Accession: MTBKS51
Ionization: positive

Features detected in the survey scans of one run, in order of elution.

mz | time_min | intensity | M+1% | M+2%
482.053 | 3.82 | 5.6e1 | 27 | -
406.103 | 3.82 | 4.9e1 | - | -
487.057 | 3.83 | 1.4e2 | - | -
921.121 | 3.84 | 8.8e1 | - | -
381.114 | 3.85 | 4.7e1 | - | -
219.061 | 3.85 | 4.2e1 | - | -
533.001 | 3.86 | 1.6e2 | - | -
595.166 | 3.86 | 1.5e2 | - | -
877.186 | 3.86 | 1.1e2 | - | -
452.036 | 3.86 | 8.4e1 | 39 | -
382.102 | 3.86 | 7.1e1 | - | -
383.126 | 3.86 | 6.8e1 | - | -
308.117 | 3.86 | 6.8e1 | - | -
385.120 | 3.86 | 5.5e1 | - | -
403.121 | 3.86 | 5.3e1 | - | -
449.108 | 3.86 | 4.6e1 | - | -
355.120 | 3.95 | 5.4e1 | 25 | -
441.052 | 3.96 | 1.1e2 | - | -
418.172 | 3.96 | 1.1e2 | - | -
411.091 | 3.96 | 1.0e2 | - | -
795.216 | 3.96 | 9.6e1 | - | -
224.074 | 3.96 | 5.9e1 | - | -
432.189 | 3.96 | 5.6e1 | - | -
611.162 | 3.97 | 1.6e2 | - | -
440.044 | 3.97 | 1.6e2 | - | -
810.122 | 3.97 | 1.5e2 | - | -
208.076 | 3.97 | 1.0e2 | - | -
409.115 | 3.97 | 9.9e1 | - | -
386.125 | 3.97 | 6.9e1 | - | -
226.087 | 3.97 | 4.5e1 | - | -
813.139 | 3.97 | 4.4e1 | - | -
434.123 | 3.97 | 3.8e1 | - | -
341.142 | 3.97 | 8.0e1 | - | -
781.178 | 3.97 | 5.2e1 | - | -
309.060 | 3.97 | 4.5e1 | - | -
530.221 | 3.98 | 5.9e1 | 29 | -
539.203 | 3.99 | 4.5e1 | - | -
1257.356 | 3.99 | 3.8e1 | 74 | -
538.191 | 4.00 | 1.4e2 | - | -
418.242 | 4.00 | 6.5e1 | - | -
425.161 | 4.01 | 8.8e1 | - | -
225.155 | 4.01 | 6.8e1 | - | -
163.119 | 4.01 | 4.0e1 | - | -
373.133 | 4.02 | 4.6e1 | - | -
432.277 | 4.03 | 7.1e1 | - | -
354.123 | 4.15 | 1.1e2 | - | -
207.070 | 4.15 | 1.1e2 | 20 | -
317.023 | 4.16 | 4.3e1 | - | -
193.055 | 4.17 | 1.2e2 | - | -
154.998 | 4.17 | 3.9e1 | - | -
325.063 | 4.18 | 8.0e1 | - | -
326.069 | 4.18 | 5.0e1 | - | -
476.314 | 4.22 | 4.3e1 | - | -
648.078 | 4.24 | 7.0e1 | - | -
162.061 | 4.25 | 8.0e1 | - | -
648.088 | 4.25 | 7.9e1 | - | -
154.991 | 4.25 | 4.4e1 | - | -
231.056 | 4.26 | 1.3e2 | - | -
127.043 | 4.26 | 1.2e2 | - | -
699.180 | 4.26 | 1.1e2 | - | -
698.168 | 4.26 | 9.8e1 | - | -
376.055 | 4.26 | 6.5e1 | - | -
417.078 | 4.27 | 1.1e2 | - | -
361.091 | 4.27 | 6.9e1 | - | -
418.076 | 4.27 | 5.5e1 | - | -
109.032 | 4.27 | 4.9e1 | - | -
237.198 | 4.34 | 9.7e1 | - | -
741.223 | 4.34 | 8.7e1 | 27 | -
772.257 | 4.36 | 4.9e1 | - | -
443.302 | 4.41 | 1.4e2 | 25 | -
130.013 | 4.41 | 6.6e1 | - | -
512.209 | 4.41 | 8.3e1 | - | -
741.224 | 4.42 | 4.2e1 | - | -
206.057 | 4.43 | 9.2e1 | - | -
535.996 | 4.43 | 5.6e1 | - | -
402.128 | 4.43 | 5.0e1 | - | -
118.036 | 4.43 | 4.2e1 | - | -
400.134 | 4.44 | 1.5e2 | - | -
421.017 | 4.44 | 1.2e2 | - | -
452.042 | 4.44 | 1.1e2 | 43 | -
401.123 | 4.44 | 8.1e1 | - | -
422.027 | 4.44 | 5.7e1 | - | -
455.036 | 4.44 | 5.5e1 | - | -
398.113 | 4.44 | 4.7e1 | - | -
931.103 | 4.44 | 3.8e1 | - | -
205.050 | 4.45 | 9.6e1 | - | -
177.058 | 4.45 | 5.7e1 | - | -
102.017 | 4.51 | 5.1e1 | - | -
154.995 | 4.51 | 4.2e1 | - | -
441.125 | 4.54 | 8.5e1 | - | -
826.309 | 4.54 | 6.5e1 | - | -
440.117 | 4.55 | 1.5e2 | - | -
225.154 | 4.55 | 1.4e2 | - | -
165.132 | 4.55 | 6.2e1 | - | -
189.132 | 4.55 | 4.1e1 | - | -
632.086 | 4.59 | 1.7e2 | 37 | 12
528.061 | 4.59 | 1.6e2 | 37 | 18
674.116 | 4.59 | 1.4e2 | - | -
1211.241 | 4.59 | 8.7e1 | - | -
1065.199 | 4.59 | 7.5e1 | - | -
569.083 | 4.60 | 6.5e1 | - | -
287.064 | 4.60 | 6.3e1 | - | -
635.275 | 4.61 | 1.1e2 | - | -
182.977 | 4.61 | 3.8e1 | - | -
638.285 | 4.62 | 5.3e1 | - | -
651.272 | 4.62 | 3.9e1 | - | -
538.224 | 4.63 | 3.9e1 | - | -
503.194 | 4.64 | 1.3e2 | 40 | -
311.136 | 4.65 | 5.2e1 | - | -
540.250 | 4.69 | 5.5e1 | 27 | -
512.208 | 4.71 | 7.2e1 | - | -
451.059 | 4.71 | 4.1e1 | - | -
154.992 | 4.72 | 6.2e1 | - | -
374.149 | 4.73 | 7.9e1 | - | -
237.117 | 4.74 | 6.7e1 | - | -
186.963 | 4.74 | 8.3e1 | - | -
130.013 | 4.75 | 5.9e1 | - | -
343.120 | 4.77 | 5.9e1 | - | -
355.124 | 4.78 | 1.1e2 | 26 | -
325.115 | 4.78 | 6.9e1 | - | -
436.180 | 4.79 | 1.1e2 | - | -
441.138 | 4.79 | 1.6e2 | - | -
436.187 | 4.79 | 1.0e2 | - | -
350.013 | 4.85 | 1.3e2 | - | -
229.982 | 4.85 | 7.9e1 | - | -
803.124 | 4.86 | 8.4e1 | - | -
351.021 | 4.86 | 6.5e1 | - | -
776.086 | 4.86 | 5.0e1 | - | -
363.071 | 4.87 | 1.6e2 | - | -
1414.234 | 4.87 | 1.5e2 | - | -
1079.148 | 4.87 | 1.4e2 | - | -
1073.156 | 4.87 | 1.4e2 | - | -
379.049 | 4.87 | 1.4e2 | - | -
527.180 | 4.87 | 1.3e2 | - | -
1143.201 | 4.87 | 1.1e2 | - | -
1059.140 | 4.87 | 1.0e2 | 91 | -
513.202 | 4.87 | 9.7e1 | - | -
1021.242 | 4.87 | 7.7e1 | - | -
1399.218 | 4.87 | 7.3e1 | 76 | -
700.633 | 4.87 | 6.8e1 | 116 | -
1072.166 | 4.87 | 5.4e1 | - | -
589.120 | 4.87 | 5.2e1 | - | -
1043.206 | 4.87 | 5.2e1 | 74 | -
499.082 | 4.87 | 4.8e1 | - | -
1378.347 | 4.87 | 4.7e1 | - | -
559.102 | 4.87 | 3.9e1 | - | -
317.111 | 4.87 | 3.8e1 | - | -
1078.156 | 4.88 | 1.7e2 | 74 | 36
383.115 | 4.88 | 1.7e2 | - | -
987.196 | 4.88 | 1.6e2 | 49 | -
207.295 | 4.88 | 1.5e2 | - | -
545.128 | 4.88 | 1.2e2 | 30 | -
665.139 | 4.88 | 1.1e2 | - | -
331.122 | 4.88 | 9.8e1 | - | -
531.114 | 4.88 | 8.9e1 | - | -
663.118 | 4.88 | 8.7e1 | - | -
355.075 | 4.88 | 8.4e1 | - | -
619.078 | 4.88 | 8.1e1 | 32 | -
412.017 | 4.88 | 8.0e1 | - | -
391.073 | 4.88 | 7.3e1 | - | -
413.019 | 4.88 | 6.6e1 | - | -
696.172 | 4.88 | 6.5e1 | - | -
601.059 | 4.88 | 6.4e1 | 41 | -
547.139 | 4.88 | 6.2e1 | - | -
357.083 | 4.88 | 5.6e1 | - | -
226.090 | 4.88 | 5.5e1 | - | -
335.066 | 4.88 | 5.3e1 | - | -
707.128 | 4.88 | 4.8e1 | - | -
1089.154 | 4.88 | 4.7e1 | 43 | -
396.024 | 4.88 | 4.5e1 | - | -
367.021 | 4.88 | 4.4e1 | - | -
395.014 | 4.89 | 1.2e2 | - | -
513.100 | 4.89 | 1.2e2 | - | -
733.085 | 4.89 | 7.6e1 | - | -
435.034 | 4.89 | 7.3e1 | - | -
373.080 | 4.89 | 6.7e1 | - | -
436.035 | 4.90 | 1.5e2 | 27 | -
655.218 | 4.90 | 4.9e1 | - | -
257.108 | 4.90 | 1.2e2 | - | -
457.116 | 4.90 | 9.5e1 | - | -
464.218 | 4.90 | 9.2e1 | - | -
179.075 | 4.91 | 1.0e2 | - | -
147.050 | 4.91 | 6.9e1 | - | -
469.186 | 4.91 | 5.1e1 | - | -
419.161 | 4.91 | 4.6e1 | - | -
186.962 | 4.92 | 7.1e1 | - | -
251.191 | 4.93 | 5.0e1 | - | -
365.176 | 4.94 | 7.8e1 | - | -
102.021 | 4.95 | 4.2e1 | - | -
562.178 | 4.95 | 3.8e1 | - | -
365.050 | 4.96 | 1.4e2 | - | -
1075.149 | 4.96 | 1.4e2 | - | -
698.194 | 4.96 | 1.4e2 | 46 | -
363.079 | 4.96 | 1.3e2 | - | -
339.076 | 4.96 | 1.2e2 | - | -
394.005 | 4.96 | 7.9e1 | - | -
1076.175 | 4.96 | 7.9e1 | - | -
738.090 | 4.96 | 7.6e1 | - | -
207.424 | 4.96 | 6.7e1 | - | -
730.088 | 4.96 | 5.1e1 | - | -
363.072 | 4.96 | 1.4e2 | - | -
359.126 | 4.96 | 1.2e2 | - | -
372.133 | 4.96 | 9.2e1 | - | -
209.073 | 4.96 | 8.0e1 | - | -
394.013 | 4.96 | 7.6e1 | - | -
799.333 | 4.97 | 7.4e1 | 71 | -
1181.296 | 5.01 | 7.9e1 | - | -
186.964 | 5.01 | 7.8e1 | - | -
102.018 | 5.02 | 4.1e1 | - | -
538.230 | 5.04 | 4.7e1 | - | -
341.141 | 5.05 | 7.7e1 | - | -
154.996 | 5.06 | 4.3e1 | - | -
143.043 | 5.10 | 3.8e1 | - | -
335.067 | 5.11 | 8.5e1 | - | -
207.145 | 5.11 | 5.1e1 | - | -
541.192 | 5.11 | 4.7e1 | - | -
559.204 | 5.12 | 7.4e1 | - | -
612.120 | 5.12 | 5.8e1 | - | -
191.150 | 5.13 | 4.6e1 | - | -
102.019 | 5.15 | 5.4e1 | - | -
237.119 | 5.18 | 9.9e1 | - | -
222.105 | 5.19 | 1.2e2 | - | -
518.028 | 5.19 | 6.4e1 | 32 | -
437.068 | 5.19 | 6.2e1 | - | -
400.152 | 5.19 | 4.5e1 | - | -
128.957 | 5.20 | 8.0e1 | - | -
188.117 | 5.20 | 6.6e1 | - | -
149.048 | 5.24 | 5.7e1 | - | -
487.133 | 5.31 | 4.9e1 | - | -
335.067 | 5.32 | 4.1e1 | - | -
237.119 | 5.33 | 1.2e2 | - | -
839.329 | 5.34 | 5.0e1 | 61 | -
128.959 | 5.36 | 8.0e1 | - | -
1207.341 | 5.41 | 7.3e1 | - | -
615.171 | 5.41 | 6.8e1 | - | -
1223.319 | 5.41 | 5.8e1 | - | -
557.165 | 5.42 | 6.1e1 | - | -
579.174 | 5.42 | 4.0e1 | - | -
625.216 | 5.42 | 3.9e1 | - | -
610.214 | 5.43 | 1.5e2 | 34 | -
624.226 | 5.43 | 1.2e2 | - | -
559.161 | 5.43 | 9.6e1 | - | -
692.097 | 5.43 | 9.4e1 | 63 | -
1216.394 | 5.43 | 6.4e1 | 75 | -
687.129 | 5.43 | 5.2e1 | 59 | -
631.143 | 5.43 | 5.1e1 | - | -
623.174 | 5.43 | 4.9e1 | - | -
638.245 | 5.44 | 5.8e1 | 29 | -
647.122 | 5.44 | 5.0e1 | - | -
102.018 | 5.46 | 5.4e1 | - | -
610.218 | 5.51 | 7.8e1 | - | -
182.982 | 5.54 | 4.3e1 | - | -
141.965 | 5.60 | 9.7e1 | - | -
111.985 | 5.63 | 4.2e1 | - | -
576.182 | 5.70 | 5.1e1 | - | -
102.017 | 5.70 | 4.9e1 | - | -
202.132 | 5.72 | 8.9e1 | - | -
615.177 | 5.73 | 4.7e1 | - | -
370.130 | 5.73 | 1.6e2 | - | -
592.181 | 5.73 | 1.6e2 | 42 | -
351.112 | 5.73 | 8.2e1 | 25 | -
576.193 | 5.73 | 5.2e1 | - | -
207.071 | 5.74 | 1.4e2 | 13 | -
617.148 | 5.74 | 5.6e1 | 34 | -
441.055 | 5.74 | 4.8e1 | - | -
624.227 | 5.74 | 4.6e1 | - | -
646.105 | 5.75 | 7.3e1 | - | -
809.316 | 5.75 | 5.5e1 | 55 | -
154.991 | 5.76 | 4.5e1 | - | -
309.232 | 5.76 | 4.3e1 | - | -
615.165 | 5.77 | 5.2e1 | - | -
111.988 | 5.78 | 3.9e1 | - | -
102.019 | 5.84 | 4.6e1 | - | -
875.279 | 5.89 | 9.8e1 | 46 | -
531.045 | 5.89 | 5.2e1 | - | -
252.115 | 5.90 | 1.2e2 | - | -
414.165 | 5.90 | 1.2e2 | - | -
422.130 | 5.90 | 1.1e2 | 25 | -
516.074 | 5.90 | 4.4e1 | - | -
138.133 | 5.91 | 1.4e2 | 12 | -
202.131 | 5.91 | 1.3e2 | 12 | -
218.110 | 5.91 | 1.1e2 | - | -
502.086 | 5.91 | 5.1e1 | - | -
474.165 | 5.92 | 5.1e1 | - | -
536.043 | 5.92 | 4.9e1 | - | -
414.169 | 5.93 | 1.1e2 | - | -
635.275 | 5.97 | 5.3e1 | - | -
111.988 | 6.03 | 4.4e1 | - | -
169.985 | 6.07 | 3.8e1 | - | -
186.963 | 6.10 | 9.7e1 | - | -
543.208 | 6.13 | 7.5e1 | - | -
207.072 | 6.18 | 4.1e1 | - | -
186.964 | 6.21 | 9.9e1 | - | -
130.011 | 6.21 | 8.8e1 | - | -
677.280 | 6.32 | 6.4e1 | - | -
596.125 | 6.34 | 6.4e1 | 57 | 13
525.199 | 6.35 | 1.2e2 | - | -
191.149 | 6.35 | 5.3e1 | - | -
596.117 | 6.35 | 4.6e1 | - | -
102.020 | 6.38 | 5.4e1 | - | -
342.272 | 6.38 | 3.8e1 | - | -
154.996 | 6.40 | 5.6e1 | - | -
156.975 | 6.49 | 3.9e1 | - | -
141.964 | 6.61 | 8.9e1 | - | -
130.013 | 6.69 | 7.9e1 | - | -
647.272 | 6.70 | 4.4e1 | - | -
112.020 | 6.78 | 4.6e1 | - | -
154.992 | 6.82 | 6.0e1 | - | -
184.993 | 6.85 | 5.2e1 | - | -
169.985 | 6.85 | 3.9e1 | - | -
168.001 | 6.86 | 7.0e1 | - | -
167.997 | 6.89 | 5.1e1 | - | -
182.979 | 6.92 | 4.6e1 | - | -
186.963 | 7.00 | 1.2e2 | - | -
111.987 | 7.00 | 5.1e1 | - | -
102.017 | 7.09 | 4.8e1 | - | -
163.045 | 7.12 | 3.9e1 | - | -
182.984 | 7.13 | 5.3e1 | - | -
182.982 | 7.23 | 5.2e1 | - | -
111.988 | 7.23 | 4.3e1 | - | -
130.013 | 7.24 | 8.5e1 | - | -
113.968 | 7.25 | 1.4e2 | - | -
154.990 | 7.28 | 5.6e1 | - | -
128.956 | 7.30 | 1.0e2 | - | -
226.186 | 7.32 | 6.3e1 | - | -
111.985 | 7.35 | 4.4e1 | - | -
141.965 | 7.37 | 8.8e1 | - | -
111.988 | 7.41 | 4.7e1 | - | -
169.987 | 7.43 | 3.9e1 | - | -
159.971 | 7.52 | 3.8e1 | - | -
154.995 | 7.54 | 6.2e1 | - | -
111.986 | 7.63 | 5.1e1 | - | -
154.991 | 7.64 | 6.5e1 | - | -
102.020 | 7.64 | 5.1e1 | - | -
158.008 | 7.70 | 1.2e2 | - | -
102.017 | 7.74 | 6.5e1 | - | -
182.977 | 7.80 | 4.7e1 | - | -
154.995 | 7.83 | 5.9e1 | - | -
141.965 | 7.94 | 9.0e1 | 16 | 18
518.107 | 7.97 | 6.0e1 | - | -
335.066 | 7.98 | 4.9e1 | - | -
482.225 | 7.99 | 8.4e1 | - | -
182.990 | 8.03 | 4.0e1 | - | -
159.971 | 8.09 | 4.1e1 | - | -
111.988 | 8.13 | 4.7e1 | - | -
482.231 | 8.14 | 4.1e1 | - | -
154.993 | 8.17 | 5.7e1 | - | -
182.987 | 8.19 | 5.8e1 | - | -
228.201 | 8.24 | 9.9e1 | - | -
169.984 | 8.24 | 3.9e1 | - | -
130.012 | 8.30 | 8.2e1 | - | -
154.995 | 8.42 | 5.2e1 | - | -
159.969 | 8.46 | 3.8e1 | - | -
387.186 | 8.49 | 6.3e1 | 21 | -
130.971 | 8.63 | 1.4e2 | - | -
154.994 | 8.63 | 6.3e1 | - | -
186.962 | 8.68 | 1.2e2 | - | -
139.991 | 8.70 | 4.0e1 | - | -
111.987 | 8.77 | 4.6e1 | - | -
182.981 | 8.79 | 5.2e1 | - | -
102.017 | 8.83 | 4.8e1 | - | -
102.016 | 8.90 | 4.4e1 | - | -
171.998 | 8.92 | 4.3e1 | - | -
433.244 | 8.94 | 5.5e1 | - | -
486.101 | 8.95 | 1.5e2 | 50 | 21
147.069 | 8.95 | 4.3e1 | - | -
425.142 | 8.96 | 1.0e2 | 28 | -
369.174 | 8.96 | 9.0e1 | 25 | -
487.108 | 8.96 | 8.2e1 | 37 | 55
826.261 | 8.96 | 7.1e1 | 76 | -
795.335 | 8.96 | 5.6e1 | - | -
366.046 | 8.96 | 5.4e1 | - | -
409.167 | 8.96 | 9.7e1 | 27 | -
489.242 | 8.96 | 8.6e1 | 37 | -
488.267 | 8.96 | 7.4e1 | - | -
389.190 | 8.97 | 1.4e2 | - | -
281.109 | 8.97 | 8.3e1 | - | -
455.218 | 8.97 | 4.2e1 | 46 | -
106.077 | 8.98 | 4.2e1 | - | -
432.241 | 8.99 | 1.2e2 | 37 | -
186.964 | 9.00 | 1.2e2 | - | -
267.126 | 9.03 | 1.2e2 | - | -
102.020 | 9.04 | 4.8e1 | - | -
389.189 | 9.08 | 9.6e1 | - | -
281.107 | 9.11 | 5.4e1 | - | -
111.985 | 9.12 | 4.8e1 | - | -
102.016 | 9.12 | 4.6e1 | - | -
409.166 | 9.12 | 7.3e1 | - | -
111.987 | 9.15 | 4.2e1 | - | -
425.136 | 9.17 | 5.9e1 | - | -
267.129 | 9.21 | 8.5e1 | - | -
288.297 | 9.28 | 7.3e1 | - | -
288.293 | 9.29 | 6.4e1 | - | -
389.197 | 9.29 | 5.5e1 | - | -
369.174 | 9.31 | 4.3e1 | - | -
242.289 | 9.33 | 1.7e2 | 18 | -
154.998 | 9.37 | 4.1e1 | - | -
130.013 | 9.41 | 8.4e1 | - | -
288.301 | 9.43 | 4.8e1 | - | -
154.995 | 9.45 | 6.8e1 | - | -
